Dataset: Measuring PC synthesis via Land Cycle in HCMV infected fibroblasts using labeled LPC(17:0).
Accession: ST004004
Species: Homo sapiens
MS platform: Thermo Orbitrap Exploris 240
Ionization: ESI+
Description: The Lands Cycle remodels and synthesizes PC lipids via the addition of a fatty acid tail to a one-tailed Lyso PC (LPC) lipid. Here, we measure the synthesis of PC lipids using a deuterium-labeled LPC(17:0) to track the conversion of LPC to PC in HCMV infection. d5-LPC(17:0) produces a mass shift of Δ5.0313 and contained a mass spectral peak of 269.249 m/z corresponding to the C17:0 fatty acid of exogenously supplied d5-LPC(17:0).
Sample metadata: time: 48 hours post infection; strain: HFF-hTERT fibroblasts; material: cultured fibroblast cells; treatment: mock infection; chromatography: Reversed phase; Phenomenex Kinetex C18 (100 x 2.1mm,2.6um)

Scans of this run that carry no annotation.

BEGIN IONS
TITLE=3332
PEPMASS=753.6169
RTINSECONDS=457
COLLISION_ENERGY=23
184.073 999
185.077 137
613.515 50
END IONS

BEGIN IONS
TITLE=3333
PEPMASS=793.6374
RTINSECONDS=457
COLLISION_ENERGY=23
184.073 999
185.077 177
186.078 55
652.537 167
735.492 60
793.642 198
END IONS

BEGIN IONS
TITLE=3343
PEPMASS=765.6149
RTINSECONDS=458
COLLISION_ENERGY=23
184.073 999
765.615 249
END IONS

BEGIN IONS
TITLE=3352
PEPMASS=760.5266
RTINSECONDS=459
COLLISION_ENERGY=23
184.073 999
END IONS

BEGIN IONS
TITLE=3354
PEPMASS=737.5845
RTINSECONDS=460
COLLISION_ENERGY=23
184.073 48
361.273 54
596.565 999
END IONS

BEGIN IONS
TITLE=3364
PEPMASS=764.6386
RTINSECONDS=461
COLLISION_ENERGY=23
184.073 627
500.394 43
623.539 35
764.639 999
END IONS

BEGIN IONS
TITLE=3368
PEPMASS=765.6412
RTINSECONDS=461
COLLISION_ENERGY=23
184.073 999
END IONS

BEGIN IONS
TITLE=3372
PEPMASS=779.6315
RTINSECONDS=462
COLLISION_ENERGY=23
184.073 999
779.630 261
END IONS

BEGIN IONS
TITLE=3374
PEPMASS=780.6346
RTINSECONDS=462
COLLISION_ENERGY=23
184.073 999
185.077 114
780.634 275
END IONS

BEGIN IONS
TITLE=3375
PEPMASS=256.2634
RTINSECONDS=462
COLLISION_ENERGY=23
256.263 999
END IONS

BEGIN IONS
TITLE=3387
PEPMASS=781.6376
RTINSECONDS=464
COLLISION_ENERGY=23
184.073 999
185.077 211
186.078 93
781.637 319
END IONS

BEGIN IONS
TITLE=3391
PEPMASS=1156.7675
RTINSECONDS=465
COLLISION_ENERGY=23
1156.767 999
END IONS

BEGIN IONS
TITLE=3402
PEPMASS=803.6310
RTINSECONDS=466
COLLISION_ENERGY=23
184.073 999
803.628 284
END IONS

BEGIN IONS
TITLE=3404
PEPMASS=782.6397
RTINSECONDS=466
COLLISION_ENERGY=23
86.096 48
146.982 72
184.073 999
185.077 239
186.078 166
599.500 218
641.549 162
723.490 353
724.496 41
782.639 233
END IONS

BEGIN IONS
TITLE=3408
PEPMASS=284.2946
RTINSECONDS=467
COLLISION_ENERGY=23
284.294 999
END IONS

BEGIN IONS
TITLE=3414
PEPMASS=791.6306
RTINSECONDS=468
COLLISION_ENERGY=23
184.073 999
791.631 235
END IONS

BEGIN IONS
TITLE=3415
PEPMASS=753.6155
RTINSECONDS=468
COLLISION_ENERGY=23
184.073 999
364.292 40
753.615 247
END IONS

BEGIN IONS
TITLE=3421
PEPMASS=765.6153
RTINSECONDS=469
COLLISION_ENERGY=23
184.073 999
765.616 256
END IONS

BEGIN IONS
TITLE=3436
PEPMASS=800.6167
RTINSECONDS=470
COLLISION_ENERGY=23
184.073 999
800.614 270
END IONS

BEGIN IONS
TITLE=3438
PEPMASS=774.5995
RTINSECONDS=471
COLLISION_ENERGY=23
184.073 999
774.600 267
END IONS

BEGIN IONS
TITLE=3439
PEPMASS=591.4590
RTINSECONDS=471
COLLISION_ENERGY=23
591.459 999
END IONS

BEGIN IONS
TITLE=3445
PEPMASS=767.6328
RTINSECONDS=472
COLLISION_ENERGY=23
184.073 999
185.077 49
767.631 502
END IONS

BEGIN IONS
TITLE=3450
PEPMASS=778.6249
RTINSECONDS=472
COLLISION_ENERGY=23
184.073 999
778.622 131
END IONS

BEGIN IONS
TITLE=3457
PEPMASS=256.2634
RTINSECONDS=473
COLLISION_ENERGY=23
256.263 999
END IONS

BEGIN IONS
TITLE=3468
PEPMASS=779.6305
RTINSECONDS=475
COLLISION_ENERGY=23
184.073 999
779.630 265
END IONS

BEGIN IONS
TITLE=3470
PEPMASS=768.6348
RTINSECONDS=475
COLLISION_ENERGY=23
164.008 301
184.073 999
185.077 124
605.549 82
627.531 237
709.519 50
725.508 306
768.633 393
END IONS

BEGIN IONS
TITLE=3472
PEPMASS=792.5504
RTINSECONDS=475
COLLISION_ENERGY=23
164.008 154
184.073 999
185.077 105
651.531 341
749.507 260
792.546 549
END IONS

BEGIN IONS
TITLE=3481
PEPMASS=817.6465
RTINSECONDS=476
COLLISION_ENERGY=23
184.073 999
758.514 63
817.652 223
END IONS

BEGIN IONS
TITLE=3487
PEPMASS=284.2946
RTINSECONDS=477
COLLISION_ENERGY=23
284.295 999
END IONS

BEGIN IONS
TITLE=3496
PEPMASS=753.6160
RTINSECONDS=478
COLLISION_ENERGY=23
184.073 999
361.274 87
362.277 89
753.615 259
END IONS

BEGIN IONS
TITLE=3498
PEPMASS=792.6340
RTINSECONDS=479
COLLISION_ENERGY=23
184.073 999
END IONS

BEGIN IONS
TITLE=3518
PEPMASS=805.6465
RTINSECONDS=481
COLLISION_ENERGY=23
184.073 999
805.646 259
END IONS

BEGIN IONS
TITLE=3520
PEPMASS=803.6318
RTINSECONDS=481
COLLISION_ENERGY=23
184.073 999
185.077 57
744.549 59
803.628 353
END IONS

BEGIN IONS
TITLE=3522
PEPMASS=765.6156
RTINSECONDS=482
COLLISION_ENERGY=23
184.073 999
765.616 242
END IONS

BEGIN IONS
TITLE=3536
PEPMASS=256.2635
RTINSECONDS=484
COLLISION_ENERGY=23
256.263 999
END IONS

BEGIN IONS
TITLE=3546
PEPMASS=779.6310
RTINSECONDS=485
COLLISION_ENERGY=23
184.073 999
779.631 243
END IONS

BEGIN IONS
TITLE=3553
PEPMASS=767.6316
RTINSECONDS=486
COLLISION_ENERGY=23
184.073 999
767.631 335
END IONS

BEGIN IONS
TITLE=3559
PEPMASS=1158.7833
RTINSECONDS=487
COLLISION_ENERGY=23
996.732 6
1158.784 999
END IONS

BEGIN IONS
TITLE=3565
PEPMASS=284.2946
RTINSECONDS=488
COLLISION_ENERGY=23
284.294 999
END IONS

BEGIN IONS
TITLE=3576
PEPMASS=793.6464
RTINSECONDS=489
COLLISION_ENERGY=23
184.073 999
793.647 251
END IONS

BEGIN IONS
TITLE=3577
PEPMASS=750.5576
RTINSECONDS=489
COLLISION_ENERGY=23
88.112 999
184.073 108
607.390 118
663.453 173
END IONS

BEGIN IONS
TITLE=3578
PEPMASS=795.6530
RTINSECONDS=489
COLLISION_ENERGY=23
146.982 42
184.073 999
185.077 49
613.516 134
737.505 227
END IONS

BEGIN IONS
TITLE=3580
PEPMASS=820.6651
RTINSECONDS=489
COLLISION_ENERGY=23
184.073 999
185.077 86
762.577 52
820.668 382
END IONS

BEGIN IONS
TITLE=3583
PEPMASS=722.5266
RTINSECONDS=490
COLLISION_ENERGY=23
184.073 84
551.328 167
607.390 642
663.453 999
722.526 61
END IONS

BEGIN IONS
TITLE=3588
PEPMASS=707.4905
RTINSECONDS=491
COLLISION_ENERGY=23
184.073 999
185.077 159
202.089 135
228.964 201
377.292 56
566.559 301
607.391 442
663.453 554
705.650 61
END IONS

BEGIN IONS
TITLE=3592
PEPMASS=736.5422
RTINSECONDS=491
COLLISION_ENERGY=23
184.073 999
185.077 182
186.078 88
551.330 86
607.390 321
663.452 429
736.546 62
END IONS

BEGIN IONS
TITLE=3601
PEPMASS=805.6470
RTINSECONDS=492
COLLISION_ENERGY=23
184.073 999
185.077 98
747.532 77
END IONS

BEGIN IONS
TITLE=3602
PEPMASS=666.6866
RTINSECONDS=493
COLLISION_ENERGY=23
102.128 199
228.968 89
281.296 85
282.279 65
299.306 113
309.327 101
327.337 101
497.273 115
498.275 127
552.333 82
553.334 386
554.338 703
565.566 999
566.569 58
609.396 237
610.400 927
611.402 52
END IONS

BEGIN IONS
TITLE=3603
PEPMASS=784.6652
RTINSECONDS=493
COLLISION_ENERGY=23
184.073 999
601.514 44
725.504 88
END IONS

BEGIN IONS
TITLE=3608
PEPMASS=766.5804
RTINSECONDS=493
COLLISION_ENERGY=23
102.128 180
103.131 44
184.073 999
185.077 128
264.268 130
586.592 60
END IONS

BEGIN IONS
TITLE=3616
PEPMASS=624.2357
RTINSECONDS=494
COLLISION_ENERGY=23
71.909 380
105.070 381
129.943 412
186.775 364
218.011 466
221.085 723
239.095 508
295.103 999
299.061 413
303.327 385
306.980 411
356.396 441
361.748 380
369.123 658
371.185 455
556.955 429
END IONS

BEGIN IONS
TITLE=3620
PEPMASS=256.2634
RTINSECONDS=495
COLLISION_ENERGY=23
256.263 999
END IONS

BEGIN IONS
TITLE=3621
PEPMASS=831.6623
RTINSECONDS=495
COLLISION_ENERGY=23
184.073 999
185.077 181
186.078 64
221.084 55
228.965 51
239.095 40
299.062 40
355.070 161
356.070 104
648.599 113
650.584 264
651.531 40
747.491 124
774.578 884
775.518 80
END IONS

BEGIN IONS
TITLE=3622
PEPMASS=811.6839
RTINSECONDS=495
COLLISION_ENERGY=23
146.982 49
184.073 999
628.535 125
752.523 229
END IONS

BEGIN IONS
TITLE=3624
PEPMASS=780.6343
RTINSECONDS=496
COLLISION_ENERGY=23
184.073 999
185.077 115
389.305 51
780.636 263
END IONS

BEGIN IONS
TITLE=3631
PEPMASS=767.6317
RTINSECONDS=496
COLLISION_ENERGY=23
184.073 999
185.077 40
391.321 61
767.631 321
END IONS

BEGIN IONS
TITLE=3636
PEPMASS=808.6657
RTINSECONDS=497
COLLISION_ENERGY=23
184.073 999
185.077 113
749.502 43
750.577 65
808.663 281
END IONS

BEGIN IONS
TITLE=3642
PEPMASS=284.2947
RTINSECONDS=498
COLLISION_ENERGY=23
284.295 999
END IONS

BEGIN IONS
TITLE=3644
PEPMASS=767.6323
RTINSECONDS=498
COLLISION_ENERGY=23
184.073 471
185.077 54
377.305 83
378.277 245
391.320 999
709.520 91
END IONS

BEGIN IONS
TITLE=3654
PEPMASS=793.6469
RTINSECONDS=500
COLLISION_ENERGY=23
184.073 999
793.650 241
END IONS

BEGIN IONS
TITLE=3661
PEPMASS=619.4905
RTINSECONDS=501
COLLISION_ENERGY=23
619.489 999
END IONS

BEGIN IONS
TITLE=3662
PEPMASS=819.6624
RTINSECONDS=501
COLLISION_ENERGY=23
184.073 999
819.660 241
END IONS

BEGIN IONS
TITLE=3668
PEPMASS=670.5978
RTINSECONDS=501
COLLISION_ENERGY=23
74.060 999
74.097 804
88.991 300
98.019 343
102.128 965
202.089 679
217.952 324
228.965 888
510.858 356
670.605 555
END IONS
